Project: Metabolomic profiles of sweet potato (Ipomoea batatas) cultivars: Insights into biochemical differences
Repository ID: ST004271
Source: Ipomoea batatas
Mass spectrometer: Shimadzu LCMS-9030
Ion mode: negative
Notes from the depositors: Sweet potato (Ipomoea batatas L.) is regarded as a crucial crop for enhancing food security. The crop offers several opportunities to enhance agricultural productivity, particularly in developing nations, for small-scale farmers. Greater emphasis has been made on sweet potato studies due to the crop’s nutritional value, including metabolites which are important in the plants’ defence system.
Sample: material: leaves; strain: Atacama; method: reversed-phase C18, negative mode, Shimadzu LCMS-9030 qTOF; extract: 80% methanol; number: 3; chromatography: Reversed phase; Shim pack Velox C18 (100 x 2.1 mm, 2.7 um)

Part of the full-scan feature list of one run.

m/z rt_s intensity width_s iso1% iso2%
533.1701 262 1.1e3 7 - -
785.3811 262 1.1e3 12 - -
583.2172 262 1.1e3 2 - -
541.2653 263 1.2e3 13 - -
855.0533 263 1.9e3 5 - -
622.2966 263 1.7e3 8 - -
557.1707 263 1.1e3 7 - -
424.4647 263 1.4e3 5 - -
328.0590 263 3.0e3 7 - -
424.4387 263 1.4e3 6 - -
872.0722 264 2.2e3 6 - -
424.5117 264 1.5e3 6 - -
424.2658 264 1.4e3 6 - -
296.1255 264 1.3e3 6 - -
424.4143 264 1.5e3 6 - -
343.9967 264 1.1e3 2 - -
199.8047 264 1.0e3 2 - -
891.0510 264 2.1e3 6 45 -
423.7095 264 1.2e3 4 - -
423.6402 264 1.2e3 5 - -
160.8418 264 1.2e3 6 - -
553.9841 264 1.1e3 7 - -
313.0357 264 3.6e3 7 - -
424.3942 264 1.6e3 5 - -
423.3694 264 1.4e3 1 - -
424.3682 264 1.3e3 7 - -
447.1309 264 1.1e3 4 - -
621.2931 265 4.2e3 8 - -
424.3410 265 1.5e3 6 - -
197.8077 265 1.4e3 4 - -
423.3474 265 1.3e3 2 - -
506.9951 265 1.3e3 8 - -
257.8191 265 1.0e3 2 - -
424.9010 265 1.0e3 4 - -
344.0084 265 2.1e3 6 - -
542.9975 265 2.0e3 7 - -
423.5492 265 1.6e3 5 - -
423.4439 265 1.3e3 4 100 -
424.2920 265 1.1e3 6 83 -
480.9988 265 2.6e3 9 - -
427.0426 265 2.0e3 6 - -
423.5759 265 1.7e3 2 - -
424.4865 265 1.4e3 6 80 -
424.9274 265 1.1e3 5 74 -
424.5999 265 1.0e3 7 - -
424.8776 265 9.9e2 3 - -
619.2786 265 1.3e3 8 - -
447.2592 265 1.1e3 10 - -
312.9604 265 1.1e3 3 - -
327.9828 265 4.2e3 2 - -
513.0096 265 3.3e3 9 32 -
424.5670 265 1.2e3 6 - -
195.8109 265 1.1e3 5 - -
831.3127 265 1.1e3 5 - -
447.0210 265 1.0e3 7 - -
424.7607 265 1.0e3 4 - -
423.4742 266 1.9e3 5 - -
344.0863 266 1.8e3 6 - -
423.4137 266 1.5e3 3 - -
312.9705 266 9.7e2 2 - -
327.9496 266 1.5e3 2 - -
424.5388 266 1.4e3 6 - -
162.8385 266 1.1e3 6 - -
423.6690 266 1.1e3 2 - -
469.1179 266 3.0e3 4 - -
425.1278 266 2.9e3 5 - -
423.6856 266 1.0e3 4 - -
495.2003 266 9.9e2 4 - -
225.0644 266 9.8e2 1 - -
961.1502 267 1.6e3 7 - -
383.1180 267 1.4e3 4 - -
423.6565 267 1.2e3 4 - -
446.0249 267 1.7e3 8 - -
423.3686 267 1.1e3 2 - -
549.2355 267 3.1e3 8 40 -
209.0946 267 2.2e3 6 - -
423.8057 267 1.2e3 5 - -
625.2529 267 1.1e3 12 - -
579.2826 267 2.1e3 13 - -
426.1355 267 1.3e3 4 - -
575.2499 267 1.0e3 3 - -
686.2927 267 4.0e3 4 - -
327.9817 267 2.3e3 2 - -
523.2764 267 1.6e3 5 36 -
757.2738 267 1.2e3 8 - -
423.3969 267 1.2e3 2 - -
541.1911 267 1.0e3 5 - -
487.1111 267 9.9e2 7 - -
493.2106 268 1.5e3 11 - -
401.0888 268 1.2e3 4 - -
574.3234 268 1.0e3 5 - -
497.2528 268 1.3e3 8 - -
453.2188 268 1.2e3 4 - -
367.1800 268 2.6e3 6 29 -
643.2782 268 2.1e3 5 - -
687.2947 268 1.3e3 5 - -
319.1224 268 2.3e3 6 - -
357.0616 268 1.3e3 4 - -
677.2825 268 1.2e3 14 - -
639.2340 268 1.9e3 7 38 -
